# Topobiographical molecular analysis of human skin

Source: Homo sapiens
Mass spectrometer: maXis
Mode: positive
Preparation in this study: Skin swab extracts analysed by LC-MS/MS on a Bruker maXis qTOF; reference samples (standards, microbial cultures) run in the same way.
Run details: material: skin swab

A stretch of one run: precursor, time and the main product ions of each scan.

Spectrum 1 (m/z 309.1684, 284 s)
m/z	relative abundance
161.0609	100
137.0616	71
277.1227	61
235.0754	53
162.0664	52
147.0452	47
267.1026	43
133.0650	38
185.0959	37
165.0894	32
189.0938	31
191.1080	30
229.0810	30
249.1287	30

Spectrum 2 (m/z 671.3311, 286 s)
m/z	relative abundance
669.2717	100
627.3667	13
669.3390	13
668.3391	12
381.2288	12
650.3030	11
667.3189	11
339.1662	11
318.8507	10
350.1653	10
357.2022	10
405.2525	10
411.2520	10
146.0968	10

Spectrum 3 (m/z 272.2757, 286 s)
m/z	relative abundance
254.2485	100
255.2522	32
224.2359	24
109.1044	10
104.0676	9
236.2337	9
237.1837	9
214.1053	8
107.0848	6
270.1331	6
237.2368	6
257.1980	6
187.8119	5
211.2089	5

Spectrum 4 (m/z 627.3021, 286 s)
m/z	relative abundance
124.0437	100
618.9245	89
575.3421	87
625.3112	87
567.3392	79
513.2758	74
141.0867	68
182.1040	68
559.3030	68
625.2639	68
177.1105	66
355.2060	66
390.7361	66
500.4742	66

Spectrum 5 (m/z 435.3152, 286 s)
m/z	relative abundance
433.2578	100
139.0495	88
121.0389	80
107.0848	38
415.2551	36
93.0463	34
133.0936	30
95.0651	26
184.0733	26
417.2673	26
408.6737	25
97.0663	24
293.1680	24
99.0430	23

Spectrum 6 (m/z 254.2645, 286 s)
m/z	relative abundance
163.0758	100
224.2373	62
236.2371	57
121.1030	37
184.0787	37
123.1177	31
186.0721	30
217.1562	30
207.1429	29
237.2175	29
236.0461	27
132.9010	26
181.1181	26
123.0757	25

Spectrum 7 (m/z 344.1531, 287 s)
m/z	relative abundance
163.0750	100
251.0802	54
105.0333	35
155.0703	31
273.0635	27
163.0290	16
164.0784	16
145.0168	15
291.0769	13
111.0435	12
173.0787	11
261.1085	10
255.0530	10
317.0904	9

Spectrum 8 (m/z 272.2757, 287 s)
m/z	relative abundance
254.2462	100
255.2489	40
224.2392	13
236.2357	10
256.2566	9
270.2899	8
183.1734	7
235.2038	7
241.2335	7
212.2126	6
226.0525	6
111.0421	6
237.1873	6
151.0281	6

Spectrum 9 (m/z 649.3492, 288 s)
m/z	relative abundance
155.0708	100
337.1060	36
217.1055	30
127.0751	29
173.0819	28
111.0434	27
335.2174	15
605.2713	15
156.0726	10
113.0596	10
261.1329	9
365.1359	9
586.3051	8
245.0303	7

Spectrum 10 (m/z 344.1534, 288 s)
m/z	relative abundance
163.0749	100
105.0332	35
251.0771	12
164.0800	9
181.1207	9
254.2456	8
291.0719	8
155.0707	8
106.0350	8
240.2331	7
273.0661	7
137.0976	6
337.1370	5
113.0583	5

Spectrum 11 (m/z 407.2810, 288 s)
m/z	relative abundance
389.2395	100
121.0375	55
405.2399	50
229.1360	37
155.1089	34
224.1316	34
95.0457	30
141.1127	29
251.1628	29
348.6824	29
342.0760	28
405.0964	28
159.1236	27
179.0051	27

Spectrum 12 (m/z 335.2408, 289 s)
m/z	relative abundance
316.2889	100
149.0590	90
150.0618	64
333.1954	56
253.0190	34
320.1871	33
280.2552	30
302.1689	27
285.1825	26
287.1669	24
310.2086	23
252.0081	22
133.0639	21
135.1175	21

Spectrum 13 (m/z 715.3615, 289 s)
m/z	relative abundance
155.0743	100
195.1074	100
288.2932	98
131.0897	83
335.2176	78
372.2200	76
556.9172	65
409.2126	63
478.0735	63
561.6709	61
145.1014	59
692.5193	59
254.1557	57
355.1199	57

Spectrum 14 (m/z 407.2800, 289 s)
m/z	relative abundance
389.2430	100
121.0396	83
390.2441	51
122.0421	14
139.0540	14
405.2357	14
93.0406	13
225.1628	12
355.6971	11
173.0988	11
235.1612	11
290.0887	11
277.1450	10
251.1976	10

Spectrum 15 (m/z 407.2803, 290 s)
m/z	relative abundance
389.2411	100
121.0398	51
390.2491	26
139.0489	20
405.2237	16
99.0470	13
227.1272	13
347.0548	13
355.1949	13
183.1212	12
234.1288	12
369.2288	12
135.0782	12
135.1198	12

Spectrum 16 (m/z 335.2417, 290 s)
m/z	relative abundance
316.2830	100
333.2006	76
150.0638	44
151.0674	36
149.0569	28
298.2722	25
171.0334	21
315.0494	21
276.1331	20
95.0845	19
315.1588	19
173.1381	19
278.2484	18
319.1918	18

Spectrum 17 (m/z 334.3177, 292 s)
m/z	relative abundance
149.0599	100
332.3171	31
316.2836	29
105.0336	20
319.2108	17
150.0619	13
206.1028	13
183.1251	11
107.0873	11
312.1657	11
167.1065	10
229.0939	10
279.2341	10
233.0592	9

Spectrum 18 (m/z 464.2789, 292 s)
m/z	relative abundance
147.1155	100
387.1974	33
388.2003	25
327.1812	22
267.1588	17
107.0869	16
207.1387	15
450.3272	12
119.0853	11
377.2410	11
95.0884	10
149.1248	10
230.2540	10
247.0397	10

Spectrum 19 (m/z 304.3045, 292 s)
m/z	relative abundance
268.2636	100
286.2738	92
287.2797	30
269.2664	28
251.2520	18
238.2493	17
257.1246	15
296.1988	14
248.1157	14
263.0048	13
295.1424	13
239.2577	12
258.1394	12
269.1178	12

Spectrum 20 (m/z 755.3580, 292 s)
m/z	relative abundance
195.1165	100
131.0849	78
129.0690	75
91.0543	59
121.0636	58
102.0553	48
107.9734	48
365.1304	47
395.1839	45
515.2269	45
197.1198	44
415.2351	44
511.7409	44
548.2055	44

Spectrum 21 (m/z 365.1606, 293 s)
m/z	relative abundance
156.0742	100
363.2171	55
115.0777	50
118.0744	48
159.1261	47
223.0643	47
199.0932	45
117.0762	43
121.0964	41
334.1793	41
153.1294	40
279.2307	40
290.1461	40
292.1986	40

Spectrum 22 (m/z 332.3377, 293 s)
m/z	relative abundance
149.0608	100
105.0334	21
279.2329	12
150.0641	8
233.2321	7
270.2760	7
295.2856	7
295.3166	7
251.1092	6
198.0761	6
243.2108	6
155.1066	6
167.1038	6
218.0712	6

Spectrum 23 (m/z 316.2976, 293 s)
m/z	relative abundance
149.0597	100
280.2625	26
298.2712	23
279.1933	19
106.0364	15
105.0326	14
268.2693	12
173.1189	11
150.0641	10
113.0625	10
261.1838	9
155.1039	9
262.2552	8
255.0946	7

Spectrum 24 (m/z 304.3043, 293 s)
m/z	relative abundance
286.2708	100
268.2625	97
245.1915	62
287.2791	51
243.1397	49
99.0826	46
256.2635	46
257.2717	46
135.0967	43
260.2618	43
281.1578	43
257.1152	41
286.1739	41
295.6893	40

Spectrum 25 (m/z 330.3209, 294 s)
m/z	relative abundance
149.0594	100
294.2795	51
295.2809	16
105.0333	16
98.9836	14
265.2733	12
295.2348	9
123.1199	8
257.1095	8
193.0053	7
293.2070	7
155.1139	7
110.0576	7
127.1120	7

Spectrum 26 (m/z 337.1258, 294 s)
m/z	relative abundance
335.2209	100
335.1852	45
205.1164	38
119.0899	36
130.0901	36
150.1329	36
179.1116	36
257.2428	36
295.2007	36
233.1173	35
317.2163	35
314.7107	33
105.0720	32
151.0967	32

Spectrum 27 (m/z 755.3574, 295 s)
m/z	relative abundance
395.1775	100
195.1182	86
143.0694	70
253.1583	68
455.1963	67
255.1392	63
365.1357	56
143.0870	54
209.1289	54
114.1072	48
218.0977	48
115.0585	46
197.1344	46
375.8945	46

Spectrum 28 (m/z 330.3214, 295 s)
m/z	relative abundance
149.0586	100
294.2775	33
105.0323	26
98.9849	15
130.0482	12
263.0678	12
241.1873	11
295.2826	10
175.1095	10
95.0496	10
249.1033	10
217.0010	9
291.1292	9
199.0961	9

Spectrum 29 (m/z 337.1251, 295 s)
m/z	relative abundance
335.2208	100
112.0838	18
243.0838	17
143.0965	16
233.2261	16
148.9876	16
253.1297	16
189.0975	15
250.1588	15
215.8719	14
223.8192	14
105.0353	14
109.0670	14
124.0061	14

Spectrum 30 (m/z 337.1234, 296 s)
m/z	relative abundance
335.2192	100
321.1713	41
335.1812	38
163.0770	30
322.1739	29
221.2063	20
303.1625	20
112.1237	18
223.0257	18
242.1206	16
300.1804	16
169.0421	15
317.0284	15
106.0381	15

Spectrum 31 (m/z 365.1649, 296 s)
m/z	relative abundance
348.2543	100
212.1324	22
349.2563	21
363.2123	16
151.1161	13
178.1655	13
326.1414	12
149.0579	12
158.1095	11
253.1486	11
266.1750	11
301.1086	11
178.0302	11
286.2141	11

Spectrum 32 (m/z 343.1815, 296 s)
m/z	relative abundance
163.0753	100
105.0340	34
164.0783	16
240.2294	11
147.0789	10
106.0370	10
319.6677	7
170.8824	7
341.2601	7
97.0663	6
130.0695	6
111.0882	6
152.0683	5
241.1718	5

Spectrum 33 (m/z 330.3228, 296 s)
m/z	relative abundance
149.0605	100
105.0323	23
150.0627	23
151.1104	15
311.2195	15
213.1057	13
106.0381	9
152.1934	9
255.2121	8
199.1689	8
218.0976	8
267.1741	8
149.1259	8
312.2968	8

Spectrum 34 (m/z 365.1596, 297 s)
m/z	relative abundance
348.2564	100
363.2120	89
242.1300	47
179.1062	36
349.2566	32
130.0560	30
289.1852	28
247.1772	27
282.1153	27
306.2363	27
123.1221	26
125.0222	26
269.1016	26
95.0580	23

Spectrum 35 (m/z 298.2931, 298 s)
m/z	relative abundance
280.2635	100
163.0749	28
281.2654	20
250.2495	11
262.2540	10
257.2507	8
105.0340	7
101.0600	5
93.0712	5
123.1184	5
107.0838	4
137.1324	4
282.2664	3
209.1876	3

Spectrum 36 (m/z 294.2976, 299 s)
m/z	relative abundance
275.2021	100
277.2178	97
125.0956	94
292.2652	86
123.1168	83
242.1486	83
251.1881	81
149.0993	72
233.0743	72
263.0791	72
137.0890	69
165.1257	67
263.1436	67
91.0511	64

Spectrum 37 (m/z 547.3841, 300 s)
m/z	relative abundance
387.2382	100
359.2413	60
529.3337	58
511.3238	40
369.2267	27
530.3392	21
388.2371	20
337.1066	18
125.0980	18
227.1271	16
245.1372	16
229.1391	15
527.3574	15
531.3463	15

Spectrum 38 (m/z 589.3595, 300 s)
m/z	relative abundance
401.2167	100
383.2065	78
415.2334	77
553.3016	66
571.3113	65
227.1277	54
402.2220	38
397.2224	33
572.3203	29
416.2353	29
213.1118	26
535.2980	21
554.3055	20
228.1308	19

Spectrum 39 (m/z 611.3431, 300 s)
m/z	relative abundance
609.3279	100
303.1201	91
416.2325	91
573.3126	88
227.1270	86
267.1529	77
221.1413	72
365.1331	70
229.0855	65
165.0746	63
279.1643	63
323.2127	63
360.8527	63
429.1819	63

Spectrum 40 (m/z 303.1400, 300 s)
m/z	relative abundance
155.1080	100
286.2815	92
171.0957	70
211.1569	70
239.0707	62
127.0034	60
143.0466	60
263.1339	60
222.1240	57
227.1300	57
243.1024	57
153.0925	55
172.0384	55
197.1483	55

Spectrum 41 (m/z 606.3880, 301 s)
m/z	relative abundance
401.2167	100
571.3123	87
415.2334	84
553.3008	76
227.1263	68
365.1363	66
383.2073	59
213.1128	38
402.2195	31
572.3173	31
397.2199	30
416.2365	27
261.1082	27
267.1581	20

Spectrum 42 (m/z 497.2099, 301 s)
m/z	relative abundance
201.1126	100
261.1107	98
149.0847	74
464.3106	74
340.1519	71
195.0740	64
193.1765	62
250.1524	62
279.1577	60
95.0496	57
101.0615	57
213.1028	57
240.1263	57
259.0987	57

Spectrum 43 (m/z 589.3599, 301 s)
m/z	relative abundance
401.2183	100
227.1272	60
553.2978	57
415.2297	55
571.3099	44
383.2083	42
402.2195	31
397.2220	26
554.3044	20
125.0965	19
572.3083	18
384.2079	17
213.1119	14
245.1403	14

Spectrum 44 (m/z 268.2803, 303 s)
m/z	relative abundance
238.2529	100
250.2553	82
151.1096	50
149.1344	38
116.1081	35
141.1276	35
95.0820	34
137.1407	34
155.1436	32
105.0659	31
205.1956	31
216.1818	31
109.0982	30
135.1013	30

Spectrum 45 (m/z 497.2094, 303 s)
m/z	relative abundance
261.1102	100
233.0779	41
207.1001	27
188.0764	24
495.3381	23
494.2989	22
495.3045	22
119.0833	20
452.2026	20
153.0286	19
106.0341	19
193.1185	19
247.2397	19
286.2782	19

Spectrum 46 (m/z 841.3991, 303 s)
m/z	relative abundance
268.2633	100
227.1241	96
541.2401	87
141.0703	85
155.0835	80
143.0847	78
661.2788	78
206.1085	64
700.3267	53
839.4569	53
279.1789	51
91.0568	49
195.1113	47
219.1385	47

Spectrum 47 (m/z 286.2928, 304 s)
m/z	relative abundance
268.2633	100
269.2664	20
238.2518	16
250.2550	9
169.1246	5
239.2575	3
109.1024	3
251.2411	2
284.2834	2
186.0532	2
152.1616	2
266.2261	2
143.1036	2
197.1925	2

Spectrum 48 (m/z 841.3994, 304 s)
m/z	relative abundance
221.1331	100
279.1759	64
222.1336	60
137.0945	53
839.3163	53
192.0893	49
235.1470	40
339.1992	40
602.2557	39
233.1228	38
839.4370	38
237.1610	37
399.2036	37
481.2202	37

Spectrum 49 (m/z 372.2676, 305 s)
m/z	relative abundance
356.2137	100
357.2139	33
340.1794	15
235.1325	14
251.1571	14
283.1849	12
313.2111	12
341.1827	12
328.1998	11
353.2303	10
327.1891	10
285.1444	10
370.3035	9
236.1317	9

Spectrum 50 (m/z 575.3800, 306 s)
m/z	relative abundance
387.2377	100
557.3309	85
539.3205	55
227.1274	54
415.2307	51
369.2286	45
337.1051	31
388.2410	30
558.3327	21
245.1373	19
416.2387	18
125.0957	17
370.2305	16
540.3244	13

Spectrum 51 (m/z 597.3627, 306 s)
m/z	relative abundance
595.3443	100
97.0997	35
377.2334	32
171.0984	30
388.2395	28
413.2284	28
227.1284	28
409.2248	26
370.2381	24
509.9708	24
595.2213	23
190.1214	22
210.1326	21
252.1249	21

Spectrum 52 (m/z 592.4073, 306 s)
m/z	relative abundance
387.2372	100
557.3303	81
227.1286	72
369.2252	45
539.3204	38
558.3340	37
415.2326	35
388.2373	34
575.3350	34
399.2382	29
397.2232	19
109.0993	18
416.2341	18
125.0924	15

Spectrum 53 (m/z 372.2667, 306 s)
m/z	relative abundance
356.2117	100
357.2188	19
370.2974	18
340.1811	14
328.1899	12
341.1883	11
360.1867	10
314.1678	9
358.2125	8
352.1887	8
219.1738	7
313.2226	7
259.1468	7
163.0791	6

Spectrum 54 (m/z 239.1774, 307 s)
m/z	relative abundance
163.0750	100
105.0333	59
109.0975	10
164.0793	10
153.0384	9
140.0661	8
124.9911	8
152.1126	7
175.0689	7
180.0654	6
195.1268	6
111.1188	6
187.0689	6
187.1505	6

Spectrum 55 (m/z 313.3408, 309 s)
m/z	relative abundance
149.0580	100
268.2642	84
105.0325	44
294.2794	28
277.2180	25
270.2706	19
269.2685	17
279.2310	17
311.2171	15
106.0361	13
117.0914	12
135.1175	12
143.1132	11
279.1544	11

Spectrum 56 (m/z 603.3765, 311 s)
m/z	relative abundance
415.2328	100
227.1279	59
397.2217	42
585.3289	39
567.3168	30
416.2349	24
125.0950	22
568.3199	15
228.1316	14
398.2253	13
586.3326	11
365.1359	8
549.3062	8
245.1369	7

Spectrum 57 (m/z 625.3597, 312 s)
m/z	relative abundance
337.1036	100
211.0889	30
338.1068	27
335.2183	27
125.0966	22
587.3438	20
227.1250	17
310.2352	17
111.0820	15
149.0289	15
228.1309	15
455.1712	15
175.0952	14
437.2130	14

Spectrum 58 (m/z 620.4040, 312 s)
m/z	relative abundance
415.2340	100
585.3253	71
567.3170	51
227.1273	49
416.2354	29
397.2181	28
586.3264	27
337.1024	27
310.2319	23
603.3291	22
331.1876	18
125.0972	18
153.0924	16
335.2222	16

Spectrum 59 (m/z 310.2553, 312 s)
m/z	relative abundance
291.1983	100
273.1856	44
295.2295	38
163.1120	33
247.2004	33
274.1924	33
207.1414	28
137.0939	25
165.0907	25
154.1250	24
171.0984	24
308.1915	24
181.1583	23
270.0190	23

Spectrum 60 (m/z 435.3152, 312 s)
m/z	relative abundance
417.2772	100
121.0399	66
120.0886	41
119.0846	40
418.2738	26
135.0852	25
433.2758	20
95.0884	19
261.1928	19
122.0381	18
314.6578	18
289.1706	17
299.2040	17
226.1275	15

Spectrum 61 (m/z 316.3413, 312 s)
m/z	relative abundance
149.0600	100
105.0332	18
150.0623	9
106.0854	8
314.3191	8
123.1144	8
269.2632	8
282.2823	8
156.1159	7
106.0402	6
209.9827	6
167.1090	6
228.0899	6
161.1299	5

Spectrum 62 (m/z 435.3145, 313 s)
m/z	relative abundance
121.0391	100
417.2762	81
402.2723	16
320.3080	14
341.1941	14
303.1927	13
313.1395	13
433.2503	13
119.0884	13
185.0295	13
327.1944	13
121.1009	12
139.0530	12
165.1257	12

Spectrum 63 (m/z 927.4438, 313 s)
m/z	relative abundance
923.0148	100
365.2078	86
129.0707	68
924.0143	67
425.2247	56
205.1058	55
238.1292	54
169.1032	51
680.0037	51
143.0860	50
193.1001	46
447.2064	45
219.1225	42
131.0805	40

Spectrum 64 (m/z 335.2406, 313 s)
m/z	relative abundance
150.0634	100
149.0593	77
333.1973	66
225.1165	52
254.0923	52
333.1653	52
203.0741	48
280.1518	48
316.1902	46
295.0879	45
239.1107	43
137.0658	41
204.1181	41
294.2244	41

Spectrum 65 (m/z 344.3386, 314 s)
m/z	relative abundance
308.2950	100
163.0751	30
309.2986	26
326.3052	11
278.2833	9
105.0332	8
225.2219	6
242.2491	5
164.0781	4
327.3080	4
109.1012	3
276.2667	3
291.2708	2
310.3002	2

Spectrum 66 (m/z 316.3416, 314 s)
m/z	relative abundance
149.0602	100
163.0738	48
105.0334	36
281.2099	21
279.2337	20
282.2118	18
150.0651	16
106.0340	14
245.1121	14
299.1953	11
161.0984	10
106.0511	9
163.1123	9
218.1299	9

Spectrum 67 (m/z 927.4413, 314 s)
m/z	relative abundance
923.0140	100
105.0703	79
924.0079	74
567.2627	63
305.1903	62
507.2328	56
287.1803	51
265.1598	49
365.2186	48
167.0839	47
195.1091	47
205.1031	46
747.3091	44
129.0690	43

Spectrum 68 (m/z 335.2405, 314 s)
m/z	relative abundance
150.0615	100
149.0578	53
315.6564	48
151.1479	45
266.0865	45
280.2339	45
151.1063	44
317.2144	42
94.0539	38
181.0511	38
263.1467	38
318.2438	38
123.1176	36
299.1694	35

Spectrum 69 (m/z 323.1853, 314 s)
m/z	relative abundance
321.1100	100
321.2037	33
308.2941	22
177.0901	20
161.0598	15
176.0821	15
151.0738	12
269.1286	12
244.0997	12
260.1659	11
221.0910	11
165.0890	11
105.0699	10
185.0940	10

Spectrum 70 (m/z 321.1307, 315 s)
m/z	relative abundance
259.1643	100
133.0651	86
115.0512	77
151.0782	73
157.0672	71
125.1045	60
159.0509	56
287.2283	52
205.0935	50
242.1052	50
305.1627	50
121.0658	48
282.1389	48
146.0680	46

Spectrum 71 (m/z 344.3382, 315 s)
m/z	relative abundance
163.0752	100
308.2946	80
105.0339	28
326.3059	15
278.2829	11
309.3008	10
164.0768	9
251.2101	7
296.2979	7
112.0753	7
291.2750	7
240.2280	6
301.1328	6
124.0482	6

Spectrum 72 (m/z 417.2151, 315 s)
m/z	relative abundance
119.0859	100
135.0810	41
263.1274	20
339.2248	20
167.1090	20
259.1499	19
347.1360	18
401.2361	18
105.0332	17
107.0869	17
113.0562	17
153.1269	17
185.0971	17
292.1783	17

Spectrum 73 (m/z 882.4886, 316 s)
m/z	relative abundance
155.0712	100
865.4088	58
217.1063	26
866.4165	26
111.0452	25
173.0815	17
156.0750	16
867.4140	11
127.0740	10
218.1111	8
261.1344	8
671.2828	7
433.2068	6
131.0864	5

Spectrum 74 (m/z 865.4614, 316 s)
m/z	relative abundance
155.0708	100
173.0826	34
111.0457	30
217.1069	28
127.0767	18
174.0864	14
137.0612	14
199.0921	10
156.0756	10
433.2062	9
101.0596	9
221.1118	9
821.3875	8
823.3937	7

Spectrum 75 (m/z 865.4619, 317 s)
m/z	relative abundance
155.0702	100
217.1077	53
173.0790	39
127.0750	32
111.0445	32
153.0926	25
113.0605	22
156.0744	19
563.3167	19
521.0393	18
822.3745	18
195.1185	17
667.1864	17
109.0657	16

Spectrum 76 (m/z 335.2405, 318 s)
m/z	relative abundance
149.0619	100
237.2360	44
333.1621	41
264.1573	40
187.9892	38
222.1093	38
171.1062	37
187.1532	37
163.0755	35
287.0760	35
280.2318	34
315.0529	34
325.1657	34
159.1012	32

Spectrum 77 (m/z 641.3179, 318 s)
m/z	relative abundance
639.3357	100
243.1366	98
105.0681	96
638.3439	91
458.6689	78
126.0336	76
282.2875	71
107.0808	69
627.3472	69
141.0703	60
243.1676	60
265.2669	60
296.2229	60
143.1069	58

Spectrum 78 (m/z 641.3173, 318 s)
m/z	relative abundance
282.2791	100
300.2881	91
143.0856	26
301.2892	23
283.2846	22
639.3401	21
607.3558	20
109.0318	19
263.0888	19
143.1061	17
434.5120	17
94.0733	17
166.0852	17
171.1135	17

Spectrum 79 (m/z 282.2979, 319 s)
m/z	relative abundance
252.2685	100
264.2687	34
253.2690	21
265.2702	21
142.9776	15
177.1611	15
197.1036	15
211.2059	15
279.0945	15
125.1289	15
214.2187	15
263.2030	15
137.1355	14
93.0674	14

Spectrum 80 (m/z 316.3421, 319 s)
m/z	relative abundance
149.0595	100
255.2332	28
105.0333	20
106.0855	12
281.2131	10
150.0620	9
149.1356	7
155.1064	7
95.0883	6
165.1333	6
189.1644	6
247.2052	6
256.2423	6
271.0587	6

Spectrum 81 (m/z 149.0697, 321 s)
m/z	relative abundance
105.0336	100
106.0365	12
147.0813	3
107.0807	2
107.0375	2
107.9837	2
142.1443	2

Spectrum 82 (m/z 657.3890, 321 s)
m/z	relative abundance
339.1114	100
338.1100	60
340.1117	51
337.1045	49
415.2361	18
469.2477	16
639.3496	16
397.2172	14
227.1305	13
283.0241	12
237.1592	11
325.0972	11
497.2355	11
657.3943	11

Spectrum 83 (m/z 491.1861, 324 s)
m/z	relative abundance
334.0962	100
475.1062	20
149.0595	19
105.0336	13
335.1008	11
371.0805	7
476.1093	7
267.0533	6
249.0415	5
389.0937	4
285.0637	3
179.0039	3
336.0902	3
286.0649	2

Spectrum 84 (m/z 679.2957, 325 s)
m/z	relative abundance
365.1357	100
337.1035	41
366.1403	17
338.1067	10
367.1371	7
677.4104	7
243.1456	6
663.4370	6
676.4160	4
359.2115	4
166.0927	3
333.1623	3
564.6618	3
205.1048	3

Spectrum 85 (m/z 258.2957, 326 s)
m/z	relative abundance
240.2695	100
163.0755	78
164.0812	49
105.0306	44
159.1236	32
117.0897	30
99.0819	29
226.2558	27
241.2723	27
168.1437	24
125.0945	23
166.0440	23
172.1048	23
178.1389	23

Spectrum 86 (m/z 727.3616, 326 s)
m/z	relative abundance
411.2313	100
225.1637	50
141.0702	48
337.1042	43
434.0671	32
725.3954	32
169.0964	31
157.1014	30
117.0692	27
333.2058	27
159.1222	26
413.2550	25
689.4227	24
225.2670	22

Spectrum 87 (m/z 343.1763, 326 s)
m/z	relative abundance
163.0750	100
105.0336	47
149.0618	14
164.0795	12
106.0368	9
324.2921	8
340.2460	8
324.2554	7
175.1187	5
246.1216	5
290.1393	5
146.9969	5
262.1091	5
125.1066	5

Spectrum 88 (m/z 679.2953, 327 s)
m/z	relative abundance
365.1363	100
337.1049	35
366.1367	18
338.1083	14
361.2334	6
339.2490	5
339.1064	4
453.3444	4
145.1064	4
660.4292	4
125.0933	3
442.2961	3
362.2349	3
97.0644	3

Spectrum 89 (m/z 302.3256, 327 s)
m/z	relative abundance
284.2949	100
285.2956	24
254.2889	11
266.2850	9
240.2709	8
286.2999	8
137.0960	7
95.0864	7
265.1242	7
196.1222	5
300.2206	5
203.9731	5
130.0673	4
147.1272	4

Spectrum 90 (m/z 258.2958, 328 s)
m/z	relative abundance
163.0748	100
240.2665	60
241.2791	29
105.0314	29
102.0974	21
165.1230	20
256.3026	20
145.1203	19
187.1639	18
161.1337	17
212.0968	17
166.0927	17
221.1560	17
193.1957	16

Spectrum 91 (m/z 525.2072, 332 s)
m/z	relative abundance
151.1123	100
97.1016	91
153.0910	91
264.1992	82
360.2669	82
505.3496	80
112.0859	76
361.2712	76
491.3646	76
493.3145	76
338.2747	71
411.2905	69
151.0633	64
149.0570	60
